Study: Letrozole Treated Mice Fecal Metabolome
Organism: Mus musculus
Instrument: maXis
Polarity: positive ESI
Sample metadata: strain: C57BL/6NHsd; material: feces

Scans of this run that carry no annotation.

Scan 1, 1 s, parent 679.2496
367.1377: 4; 366.1381: 30; 365.1350: 100; 338.1094: 8; 337.1043: 58

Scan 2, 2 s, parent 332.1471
150.0592: 12; 149.0554: 100; 106.0313: 5; 105.0290: 81

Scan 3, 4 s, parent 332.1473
150.0597: 10; 149.0562: 100; 106.0312: 4; 105.0289: 69

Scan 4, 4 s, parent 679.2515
366.1383: 15; 365.1349: 100; 339.1082: 4; 337.1024: 41; 243.0960: 9

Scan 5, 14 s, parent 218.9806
192.9866: 12; 190.9855: 18; 181.0014: 20; 164.9880: 34; 163.9904: 39; 162.9909: 100;
153.0079: 22; 144.9772: 21; 127.9692: 15; 126.9691: 16; 110.9555: 15; 109.9565: 10;
108.9589: 38; 98.9732: 8

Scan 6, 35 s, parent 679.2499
367.1389: 7; 366.1365: 20; 365.1335: 100; 338.1040: 10; 337.1022: 47

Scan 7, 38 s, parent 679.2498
367.1393: 2; 366.1364: 22; 365.1335: 100; 338.1073: 13; 337.1028: 53

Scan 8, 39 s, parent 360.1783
176.0326: 6; 163.0723: 39; 136.0585: 14; 106.0336: 9; 105.0293: 100; 97.0241: 5

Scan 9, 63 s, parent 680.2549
367.1398: 6; 366.1353: 23; 365.1342: 100; 338.1074: 10; 337.1024: 39

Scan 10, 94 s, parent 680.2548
367.1376: 7; 366.1370: 23; 365.2285: 3; 365.1328: 100; 338.1073: 17; 337.1025: 47;
316.1527: 2; 124.0705: 2

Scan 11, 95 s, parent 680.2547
645.0094: 2; 560.2965: 4; 367.1464: 3; 366.1352: 26; 365.1334: 100; 338.1087: 8;
337.1987: 2; 337.1032: 65; 311.0341: 2; 243.0995: 4

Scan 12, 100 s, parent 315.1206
214.0850: 2; 183.0556: 3; 183.0225: 2; 150.0616: 12; 149.0571: 82; 107.0367: 3;
106.0321: 9; 105.0288: 100

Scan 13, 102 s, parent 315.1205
276.9458: 3; 273.1496: 3; 231.1276: 2; 206.8497: 2; 201.0324: 3; 197.1101: 2;
150.0636: 7; 149.0560: 78; 137.0916: 2; 132.9673: 2; 107.0331: 4; 106.0692: 2;
106.0332: 12; 105.0292: 100

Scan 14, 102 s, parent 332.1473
165.0658: 2; 151.0809: 2; 151.0539: 3; 150.0599: 11; 149.0556: 100; 106.0298: 4;
105.0290: 66

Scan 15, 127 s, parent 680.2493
367.1361: 3; 366.1412: 17; 365.1346: 100; 339.1086: 4; 338.1043: 9; 337.1002: 36

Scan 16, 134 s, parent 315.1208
266.0439: 3; 238.8905: 3; 152.0674: 2; 150.0592: 8; 149.1609: 3; 149.0556: 99;
143.0579: 3; 136.0716: 2; 107.0445: 3; 106.0327: 13; 105.0815: 2; 105.0292: 100;
97.0992: 3

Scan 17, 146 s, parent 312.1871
241.9888: 5; 240.8740: 5; 221.9504: 6; 220.8654: 5; 216.0638: 6; 197.0117: 5;
195.0812: 6; 195.0182: 7; 149.0910: 5; 149.0550: 75; 127.0236: 6; 105.0284: 100;
95.0491: 12; 84.9510: 8

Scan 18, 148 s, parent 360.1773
349.2192: 5; 333.2471: 10; 331.2159: 6; 285.0645: 5; 223.0979: 6; 199.0487: 6;
181.0499: 7; 163.0724: 70; 159.0471: 5; 158.9996: 7; 156.0080: 6; 124.0374: 7;
106.0293: 6; 105.0292: 100

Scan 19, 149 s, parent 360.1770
339.2189: 5; 331.2094: 5; 312.1049: 5; 287.1264: 5; 236.1176: 5; 212.9558: 6;
184.9933: 6; 166.0532: 7; 164.0771: 9; 163.0702: 23; 129.0999: 5; 106.0297: 11;
105.0288: 100; 88.0332: 6

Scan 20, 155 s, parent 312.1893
288.8722: 5; 283.0216: 5; 221.0739: 6; 215.0752: 5; 215.0197: 12; 186.0400: 6;
149.1097: 6; 149.0565: 100; 147.0723: 5; 144.0785: 6; 121.0822: 6; 107.0812: 6;
105.0291: 83; 78.0359: 9

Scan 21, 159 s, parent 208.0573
202.0133: 11; 162.0521: 83; 148.0387: 11; 144.0426: 36; 135.0601: 14; 134.0560: 41;
117.0485: 47; 117.0283: 11; 116.0854: 12; 116.0464: 100; 107.0432: 32; 106.0594: 20;
91.0497: 16; 89.0357: 11

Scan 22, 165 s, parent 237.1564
237.1543: 50; 225.0182: 8; 218.0080: 10; 209.0727: 8; 197.0122: 8; 162.0542: 19;
149.1040: 13; 138.1096: 30; 137.1042: 100; 136.8560: 10; 136.0003: 8; 134.0575: 10;
107.0420: 8; 96.0616: 28

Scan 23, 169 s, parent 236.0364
220.0211: 17; 210.0382: 12; 205.0486: 12; 202.0144: 24; 199.9984: 20; 174.1272: 12;
174.0208: 12; 162.0517: 100; 157.0708: 11; 145.0593: 11; 134.0538: 12; 95.0544: 12;
84.0776: 12; 77.0342: 11

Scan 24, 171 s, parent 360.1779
235.9949: 9; 208.0989: 7; 183.0700: 9; 163.0717: 77; 162.0478: 16; 156.0809: 6;
141.0727: 7; 128.1301: 7; 125.0649: 7; 116.0645: 10; 110.0662: 13; 105.0282: 100;
91.0507: 7; 86.0130: 7

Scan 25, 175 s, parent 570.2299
366.1322: 13; 365.1346: 100; 363.0616: 12; 338.1102: 21; 337.1033: 75; 333.0823: 7;
256.1753: 8; 256.1143: 45; 225.0806: 8; 215.0788: 8; 205.1771: 8; 156.0723: 8;
144.0437: 13; 116.0692: 10

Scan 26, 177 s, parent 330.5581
300.0383: 14; 282.0257: 39; 264.0149: 22; 256.0475: 10; 254.0247: 6; 247.0060: 5;
246.0011: 15; 238.0363: 10; 208.0564: 21; 163.0558: 13; 162.0518: 83; 150.0594: 9;
149.0559: 100; 105.0294: 27

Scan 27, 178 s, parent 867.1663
661.1219: 3; 660.1036: 3; 474.0776: 2; 473.0759: 3; 472.0728: 14; 471.0683: 69;
455.0624: 2; 454.0589: 20; 453.0588: 100; 230.0431: 3; 208.0559: 3; 162.0555: 3

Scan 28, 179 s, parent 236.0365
224.0176: 11; 218.0131: 6; 210.0399: 12; 208.0257: 6; 202.0154: 21; 183.0181: 6;
176.1230: 6; 172.0053: 6; 163.0576: 10; 162.0518: 100; 149.0565: 6; 148.0341: 6;
144.0393: 19; 116.0444: 6

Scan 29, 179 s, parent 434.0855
409.0920: 2; 385.1205: 2; 300.0334: 5; 283.0241: 2; 282.0260: 14; 264.0150: 4;
246.0039: 4; 231.0415: 3; 230.0389: 100; 225.0695: 5; 208.0569: 17; 190.0475: 12;
163.0531: 6; 162.0520: 26

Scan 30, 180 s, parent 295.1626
295.1646: 47; 240.0641: 22; 222.0556: 19; 204.0550: 21; 197.1216: 22; 195.1095: 100;
180.1017: 20; 177.0988: 24; 133.0686: 21; 121.0729: 20; 119.0812: 19; 116.0462: 16;
97.0722: 21; 95.0565: 22

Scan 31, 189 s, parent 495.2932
495.2940: 100; 478.2697: 28; 466.2651: 17; 337.1048: 38; 334.1801: 14; 309.0632: 16;
271.1013: 15; 265.1306: 20; 225.0910: 13; 211.1042: 15; 193.1041: 15; 155.1116: 20;
147.0379: 14; 118.0543: 14

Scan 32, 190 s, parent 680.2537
367.1368: 2; 366.1366: 19; 365.1344: 100; 338.1039: 6; 337.1020: 44

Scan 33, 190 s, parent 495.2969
495.2953: 100; 467.2736: 13; 466.2762: 23; 421.2119: 27; 350.1848: 12; 337.1013: 99;
324.1527: 17; 285.0685: 12; 236.0989: 21; 219.0945: 11; 214.0527: 11; 169.1306: 14;
162.0505: 11; 155.1145: 32

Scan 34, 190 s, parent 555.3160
555.3154: 47; 538.3041: 20; 537.3063: 100; 421.2082: 11; 366.1343: 10; 365.1308: 27;
337.0998: 10; 229.1542: 7; 225.0849: 14; 172.1480: 8; 156.0753: 7; 155.1157: 9;
116.0655: 10; 100.0707: 11

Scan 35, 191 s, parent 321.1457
261.1278: 13; 238.0358: 9; 219.1098: 7; 173.0908: 10; 162.0517: 100; 149.0708: 11;
144.0444: 8; 133.0504: 10; 132.0443: 8; 130.0622: 9; 120.0418: 7; 116.0428: 8;
103.0177: 16; 102.0364: 10

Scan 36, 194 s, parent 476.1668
395.1165: 6; 304.0994: 5; 281.1333: 5; 267.1002: 10; 239.0025: 6; 227.1194: 5;
197.0243: 6; 184.0579: 6; 172.0730: 6; 163.0501: 11; 162.0514: 100; 157.0760: 6;
138.0857: 5; 136.0737: 7

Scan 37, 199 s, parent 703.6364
701.2885: 17; 559.2923: 10; 558.3041: 18; 501.6070: 9; 493.2343: 9; 398.1627: 10;
396.1789: 9; 371.1748: 9; 366.1411: 9; 365.1335: 100; 337.1029: 12; 278.1067: 10;
163.0767: 27; 134.0591: 10

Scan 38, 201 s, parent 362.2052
285.1433: 8; 247.1441: 38; 230.1092: 11; 202.1337: 13; 202.1195: 14; 201.1359: 31;
164.0684: 11; 163.0705: 56; 120.0765: 100; 116.0638: 31; 114.0493: 9; 106.0319: 14;
105.0285: 96; 100.0723: 17

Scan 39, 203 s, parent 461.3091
337.0867: 9; 217.0942: 8; 206.1172: 13; 191.0882: 9; 159.0778: 8; 146.0560: 100;
137.0637: 10; 135.1131: 38; 134.1008: 10; 123.0366: 8; 120.0720: 11; 110.0690: 8;
86.0704: 10; 84.0420: 8

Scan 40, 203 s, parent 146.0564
146.0593: 21; 129.0405: 10; 128.0696: 4; 128.0452: 100; 127.0408: 5; 120.0420: 5;
119.0476: 6; 117.0563: 5; 105.0266: 5; 102.0369: 10; 101.0316: 22; 77.0337: 7;
75.0162: 7; 74.0133: 5

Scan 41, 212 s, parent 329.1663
207.0880: 5; 171.0692: 6; 153.0670: 5; 152.0667: 31; 150.0612: 6; 149.0561: 100;
145.0630: 6; 143.0825: 5; 124.0723: 7; 116.0654: 5; 107.0838: 5; 107.0452: 8;
105.0668: 9; 105.0290: 69

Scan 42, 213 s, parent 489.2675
312.0818: 12; 271.0859: 12; 263.1321: 31; 261.0956: 17; 233.1316: 20; 231.1458: 12;
227.1349: 26; 199.1413: 100; 173.0762: 16; 167.0762: 15; 120.0757: 26; 116.0671: 48;
98.0910: 26; 88.0722: 12

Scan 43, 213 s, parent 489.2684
269.0574: 11; 263.1330: 23; 254.1258: 10; 243.1096: 12; 227.1347: 35; 199.1418: 100;
171.1448: 24; 171.0775: 11; 166.0826: 9; 149.0553: 11; 147.1124: 10; 146.0878: 11;
120.0750: 26; 116.0649: 41

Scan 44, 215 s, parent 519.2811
517.2744: 17; 412.1879: 14; 263.1341: 44; 257.1452: 25; 239.1399: 49; 230.1516: 24;
229.1502: 69; 211.1419: 100; 194.0908: 14; 183.1425: 16; 163.0679: 13; 147.0749: 18;
120.0774: 73; 116.0681: 49

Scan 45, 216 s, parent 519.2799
339.1464: 12; 264.1333: 14; 263.1360: 37; 257.1483: 36; 239.1373: 37; 233.1623: 16;
229.1519: 53; 212.1414: 28; 211.1399: 100; 184.0604: 13; 183.1450: 14; 121.0798: 21;
120.0785: 26; 116.0653: 48

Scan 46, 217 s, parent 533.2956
400.2154: 14; 340.2012: 11; 263.1361: 73; 253.1512: 49; 243.1664: 36; 226.1603: 23;
225.1553: 100; 197.1585: 10; 176.1034: 27; 148.0694: 10; 130.0803: 28; 120.0744: 33;
116.0656: 52; 112.0714: 18

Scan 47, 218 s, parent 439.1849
323.0906: 24; 293.1989: 11; 291.0632: 14; 256.0580: 34; 228.0945: 12; 225.0459: 12;
206.1127: 22; 204.0980: 36; 201.0509: 100; 186.1179: 16; 147.0402: 35; 145.0937: 15;
120.0756: 13; 116.0672: 28

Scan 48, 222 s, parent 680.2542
367.1389: 4; 366.1369: 25; 365.1335: 100; 365.0786: 3; 339.1099: 3; 338.1051: 11;
337.1024: 46

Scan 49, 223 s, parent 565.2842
484.2986: 38; 435.7121: 12; 365.1365: 30; 338.1054: 18; 337.1004: 100; 318.9745: 11;
305.0617: 13; 275.1572: 24; 263.1390: 16; 251.1259: 19; 162.0743: 19; 120.0751: 26;
116.0641: 26; 105.0658: 11

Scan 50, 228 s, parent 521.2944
337.1024: 15; 263.1355: 32; 259.1627: 21; 257.0832: 15; 239.1462: 16; 231.1664: 100;
229.1493: 18; 213.1575: 19; 211.1399: 31; 209.1284: 14; 167.1123: 13; 120.0759: 26;
118.0831: 33; 116.0659: 40

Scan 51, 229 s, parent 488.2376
488.2324: 19; 295.1636: 23; 248.1127: 12; 233.1226: 16; 229.0933: 14; 177.1573: 13;
167.0531: 29; 166.0467: 100; 138.0508: 58; 126.0524: 14; 122.0569: 19; 120.0761: 23;
119.0830: 12; 108.0432: 13

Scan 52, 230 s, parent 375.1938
375.1988: 26; 305.1780: 9; 304.1787: 11; 303.1754: 100; 289.0713: 10; 266.0580: 12;
240.0640: 9; 210.1249: 12; 181.0262: 11; 165.0114: 10; 164.1019: 11; 149.0545: 10;
125.0501: 9; 107.0781: 9

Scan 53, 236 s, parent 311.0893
248.1225: 7; 248.0755: 13; 247.0706: 100; 237.0907: 9; 229.0722: 10; 220.0818: 10;
219.0788: 23; 191.0877: 7; 182.0645: 8; 181.0625: 9; 154.0794: 7; 146.0559: 8;
107.0434: 19; 105.0289: 11

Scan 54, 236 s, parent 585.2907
585.2910: 50; 567.2791: 8; 541.2595: 22; 370.1267: 7; 295.1629: 39; 277.1556: 7;
213.1039: 9; 210.0721: 8; 181.0952: 11; 167.0495: 18; 166.0468: 100; 138.0504: 29;
136.0699: 9; 116.0666: 14

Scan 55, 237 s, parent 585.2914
585.2881: 33; 583.3765: 8; 337.1022: 12; 295.1609: 21; 280.1190: 9; 277.1517: 6;
251.1393: 7; 167.0524: 8; 166.0464: 100; 138.0463: 7; 126.0488: 8; 122.0552: 13;
120.0788: 8; 116.0632: 12

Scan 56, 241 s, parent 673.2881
673.2904: 79; 548.2024: 22; 469.2569: 21; 365.1299: 19; 344.1674: 54; 343.1572: 34;
337.1052: 21; 263.1415: 15; 164.0757: 15; 163.0718: 100; 149.0550: 44; 120.0748: 12;
116.0689: 12; 105.0314: 17

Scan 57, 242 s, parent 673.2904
673.2917: 34; 671.3262: 11; 671.2888: 15; 560.1519: 11; 468.2501: 13; 438.2504: 12;
385.1972: 12; 361.1263: 11; 344.1662: 19; 343.1549: 29; 337.0944: 14; 315.1314: 12;
163.0722: 100; 149.0543: 56

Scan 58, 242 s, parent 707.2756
704.3598: 4; 559.5751: 4; 545.1862: 4; 473.1791: 5; 367.1346: 7; 366.1422: 15;
365.1333: 100; 338.1033: 5; 337.1080: 10; 291.1292: 5; 267.1652: 4; 253.1922: 4;
239.1315: 5; 116.0674: 7

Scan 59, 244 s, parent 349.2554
295.0959: 24; 277.0872: 17; 272.0962: 22; 271.0959: 29; 268.1054: 25; 267.0987: 100;
253.0830: 51; 249.0852: 38; 239.1029: 21; 226.0901: 18; 225.0896: 63; 221.0926: 49;
207.0776: 29; 107.0431: 15

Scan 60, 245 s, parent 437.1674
421.1486: 10; 420.1469: 15; 393.1118: 9; 379.0967: 23; 378.0947: 100; 371.0896: 11;
349.0731: 9; 339.2214: 10; 318.0668: 9; 256.1293: 8; 252.0730: 9; 213.1205: 15;
121.0970: 9; 116.0670: 11

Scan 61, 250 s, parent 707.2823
529.6335: 5; 527.2245: 4; 526.2001: 5; 478.1140: 5; 463.1133: 5; 445.2341: 5;
422.0904: 5; 367.6512: 4; 367.1349: 6; 366.1376: 15; 365.1321: 100; 356.1137: 5;
337.1003: 11; 169.1231: 4

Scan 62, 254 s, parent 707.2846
661.2304: 4; 476.1169: 4; 409.0487: 5; 397.2496: 6; 395.2343: 11; 391.2049: 6;
366.1366: 17; 365.1902: 4; 365.1339: 100; 349.1675: 5; 337.1021: 4; 303.1745: 5;
171.0758: 5; 157.1383: 4

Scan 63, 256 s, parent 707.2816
705.2695: 4; 530.2172: 4; 448.2330: 4; 440.2757: 4; 417.1785: 5; 393.2220: 5;
393.1990: 4; 367.1523: 4; 366.1366: 26; 365.1335: 100; 337.0982: 10; 328.1036: 4;
261.0309: 4; 198.0811: 4

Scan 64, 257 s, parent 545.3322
542.2455: 6; 337.0974: 23; 317.1832: 9; 290.1861: 7; 289.1846: 28; 255.1687: 8;
225.0920: 8; 201.0697: 9; 178.0810: 12; 177.1028: 8; 176.1042: 100; 156.0740: 10;
116.0631: 7; 107.0458: 8

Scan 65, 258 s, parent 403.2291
403.2287: 34; 355.1746: 2; 333.2127: 5; 332.2094: 19; 331.2074: 100; 273.1583: 3;
203.0780: 2; 180.0992: 2; 149.0584: 2; 120.0755: 2; 116.0665: 2

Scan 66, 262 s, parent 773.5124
773.5140: 37; 755.4871: 7; 484.2498: 4; 472.2520: 4; 464.1837: 10; 463.1812: 100;
456.2821: 5; 451.1458: 6; 433.1715: 8; 431.2278: 4; 397.2547: 4; 365.1288: 7;
263.1303: 5; 157.0953: 5

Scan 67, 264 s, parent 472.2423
348.1710: 3; 347.1609: 17; 345.1428: 3; 304.1700: 3; 303.1663: 14; 281.1470: 3;
269.1873: 3; 232.0907: 3; 181.1016: 15; 180.0989: 100; 168.0612: 12; 156.0736: 3;
124.0699: 6; 107.0438: 3

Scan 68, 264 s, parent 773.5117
773.5018: 47; 771.3016: 10; 628.4088: 13; 527.1181: 12; 506.2693: 10; 464.1896: 15;
463.1790: 100; 456.1300: 11; 447.1316: 11; 401.1811: 11; 399.2965: 10; 345.2406: 10;
337.0999: 15; 215.1346: 17

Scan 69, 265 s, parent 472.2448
399.2648: 7; 347.1554: 23; 345.1379: 7; 303.1598: 7; 300.0912: 8; 288.1742: 7;
238.0929: 8; 237.0568: 7; 181.1028: 17; 180.0979: 100; 168.0623: 16; 167.0769: 7;
136.0357: 6; 119.0475: 6

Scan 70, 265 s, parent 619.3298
617.3317: 12; 392.1870: 13; 391.1822: 15; 365.1355: 9; 363.1918: 39; 337.1076: 11;
311.1490: 10; 307.1517: 12; 283.1671: 9; 267.1736: 12; 250.1051: 100; 239.1294: 10;
225.1082: 10; 114.0312: 9

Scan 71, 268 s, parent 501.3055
501.3003: 6; 378.1923: 5; 274.1567: 4; 273.1583: 36; 246.1659: 15; 245.1616: 100;
218.1713: 11; 217.1653: 58; 134.0945: 31; 132.0765: 13; 120.0748: 10; 116.0653: 23;
98.0924: 27; 86.0897: 4

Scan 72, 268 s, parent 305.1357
284.9781: 2; 215.0186: 3; 203.1408: 2; 203.0640: 4; 185.1335: 2; 181.1009: 13;
180.0991: 100; 163.0891: 2; 162.0857: 4; 131.0999: 2; 121.0840: 18; 120.0761: 29;
107.0683: 5; 107.0370: 2

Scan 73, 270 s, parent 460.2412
329.1237: 13; 289.1001: 12; 242.1146: 13; 228.0488: 28; 216.0239: 12; 200.0417: 11;
184.0721: 14; 170.1140: 70; 120.0759: 100; 117.0686: 15; 116.0641: 32; 107.0818: 11;
102.0462: 11; 85.0250: 11

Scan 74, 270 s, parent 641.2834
639.2407: 6; 563.2435: 6; 454.2054: 6; 433.2109: 6; 368.6726: 6; 367.1344: 7;
359.1764: 7; 337.1021: 23; 328.1691: 23; 327.1648: 100; 311.1269: 9; 276.0645: 6;
202.0879: 7; 180.0991: 13

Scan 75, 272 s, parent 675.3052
470.2567: 6; 385.1231: 7; 384.1317: 7; 383.1236: 37; 366.1405: 6; 365.1351: 100;
337.1022: 43; 203.1000: 3; 181.1038: 5; 180.0988: 29; 164.0726: 10; 163.0728: 35;
149.0555: 15; 105.0286: 10

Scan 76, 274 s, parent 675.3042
470.2556: 5; 383.1292: 16; 369.1200: 4; 365.1340: 100; 338.1052: 5; 337.1010: 57;
277.1522: 4; 206.0812: 4; 181.1019: 5; 180.0980: 15; 164.0758: 8; 163.0716: 46;
149.0572: 11; 105.0263: 5

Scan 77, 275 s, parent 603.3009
365.1358: 9; 342.1738: 12; 341.1722: 24; 314.1805: 19; 313.1730: 100; 295.1597: 9;
291.1465: 8; 263.1330: 33; 228.0849: 30; 227.1006: 24; 200.0932: 10; 149.0569: 12;
120.0774: 17; 116.0658: 9

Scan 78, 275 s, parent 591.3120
591.3147: 25; 589.3463: 14; 470.2805: 13; 467.2347: 13; 466.2272: 38; 460.2763: 12;
365.1365: 20; 345.1826: 26; 344.1724: 39; 343.1641: 12; 339.1760: 13; 337.1008: 12;
300.1718: 21; 299.1740: 100

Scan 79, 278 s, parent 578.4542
578.4514: 100; 561.4396: 14; 560.4334: 7; 542.4333: 6; 498.3228: 10; 461.1658: 5;
430.3311: 10; 365.1320: 7; 337.1978: 5; 337.1048: 8; 245.0475: 5; 132.0056: 5;
125.0940: 5; 100.0700: 6

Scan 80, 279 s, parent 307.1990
182.1127: 38; 180.1015: 6; 164.1039: 13; 136.1144: 4; 123.0961: 19; 122.0924: 100;
121.0872: 6; 120.0824: 4; 119.0814: 10; 110.0911: 4; 109.0832: 5; 109.0604: 5;
107.0707: 4; 105.0656: 7

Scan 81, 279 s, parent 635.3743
405.2026: 5; 377.2032: 10; 365.1360: 4; 349.1958: 2; 337.1015: 7; 331.1903: 5;
330.1867: 20; 329.1811: 100; 264.1211: 13; 211.1402: 3; 116.0653: 2

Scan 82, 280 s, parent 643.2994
425.2108: 7; 365.1338: 8; 338.1100: 6; 337.1068: 40; 330.2910: 7; 330.1859: 21;
329.1822: 100; 327.1777: 10; 307.1856: 8; 245.1341: 8; 233.1600: 7; 204.0935: 7;
193.0870: 8; 149.0557: 81

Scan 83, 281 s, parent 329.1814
259.1314: 5; 237.1697: 4; 215.0191: 5; 195.1180: 10; 170.0897: 4; 161.0337: 5;
151.0730: 4; 149.0562: 100; 147.0857: 4; 131.0822: 5; 117.0708: 8; 112.9867: 5;
112.0104: 5; 105.0296: 63

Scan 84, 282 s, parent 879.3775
879.3853: 22; 703.3362: 10; 617.2457: 16; 616.2347: 26; 615.2318: 100; 587.2517: 16;
497.2745: 13; 440.1769: 15; 439.1913: 43; 428.7144: 10; 425.1194: 10; 323.0890: 30;
177.0505: 69; 135.0781: 10

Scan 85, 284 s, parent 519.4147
519.4156: 100; 517.3962: 12; 517.3101: 6; 503.4074: 7; 501.4042: 20; 449.3358: 8;
448.3408: 19; 432.3354: 6; 431.3445: 6; 430.3251: 16; 412.3282: 14; 337.0992: 7;
309.0937: 6; 138.0926: 10

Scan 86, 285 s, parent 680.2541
367.1435: 2; 366.1381: 31; 365.1348: 100; 338.1041: 10; 337.1028: 52

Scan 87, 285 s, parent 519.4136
519.4156: 100; 517.3843: 8; 503.4085: 7; 502.4328: 10; 502.4050: 11; 501.4057: 18;
448.3449: 16; 430.3358: 9; 412.3173: 11; 397.2427: 8; 337.0982: 11; 221.1531: 7;
191.1419: 8; 177.0870: 8

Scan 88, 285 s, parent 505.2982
505.2956: 100; 503.4214: 39; 503.2815: 13; 479.2328: 12; 465.1888: 11; 447.1762: 12;
434.2772: 14; 433.2794: 61; 432.3420: 21; 214.1376: 11; 187.0798: 9; 186.0710: 8;
178.0941: 9; 120.0778: 10

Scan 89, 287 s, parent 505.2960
505.2971: 100; 503.4164: 22; 503.3413: 17; 479.2292: 12; 434.2775: 17; 433.2755: 95;
432.3497: 25; 422.2592: 14; 356.2587: 18; 353.2400: 12; 348.2147: 14; 159.1065: 12;
154.0794: 12; 121.0971: 12

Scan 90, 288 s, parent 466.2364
397.1870: 13; 351.1893: 16; 321.1168: 18; 317.1782: 14; 279.1662: 18; 225.1566: 100;
181.1288: 48; 169.1266: 36; 149.0903: 21; 139.1069: 22; 124.1088: 29; 119.0456: 16;
113.0660: 22; 110.0658: 14

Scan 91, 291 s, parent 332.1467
267.1699: 4; 180.1015: 3; 157.0986: 2; 150.0585: 12; 149.0558: 100; 119.0794: 2;
106.0345: 10; 105.0285: 65; 81.0841: 2
